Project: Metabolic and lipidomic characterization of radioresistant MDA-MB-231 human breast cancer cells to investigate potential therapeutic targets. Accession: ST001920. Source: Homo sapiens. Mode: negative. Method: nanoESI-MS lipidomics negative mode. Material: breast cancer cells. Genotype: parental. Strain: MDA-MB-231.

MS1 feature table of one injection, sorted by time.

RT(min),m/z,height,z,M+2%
0.77,718.3,3.1e3,-,-
0.77,888.6,4.4e3,-,-
0.77,834.5,4.2e3,-,-
0.77,810.8,3.4e3,1,-
0.77,862.7,3.1e3,-,-
0.77,773.8,2.6e3,-,-
0.77,597.6,2.6e3,-,-
0.77,762.8,2.4e3,-,-
0.77,750.7,2.3e3,-,-
0.77,835.6,5.6e3,-,-
0.77,832.6,3.3e3,-,-
0.77,1013.6,2.8e3,-,-
0.77,794.5,2.8e3,-,-
0.78,610.2,6.1e3,-,-
0.78,550.0,3.9e3,-,-
0.78,750.6,3.5e3,-,-
0.78,862.4,3.0e3,-,-
0.78,1062.6,3.0e3,-,-
0.78,832.6,2.9e3,-,-
0.78,630.3,2.4e3,-,-
0.78,1040.8,3.3e3,-,-
0.78,773.6,2.8e3,-,-
0.78,511.2,6.1e3,-,-
0.78,616.1,5.6e3,-,-
0.78,808.2,5.6e3,-,-
0.78,597.3,3.3e3,-,-
0.78,776.6,3.2e3,-,-
0.78,618.2,2.7e3,-,-
0.78,722.5,2.7e3,-,-
0.78,1067.8,2.4e3,-,-
0.78,593.7,5.0e3,-,-
0.78,836.6,4.9e3,-,-
0.78,534.2,4.0e3,-,-
0.78,748.9,3.7e3,-,-
0.78,864.6,3.5e3,-,-
0.78,784.5,3.0e3,-,-
0.78,1012.6,2.8e3,1,-
0.78,811.8,2.8e3,-,-
0.78,783.3,2.7e3,-,-
0.78,631.6,2.4e3,-,-
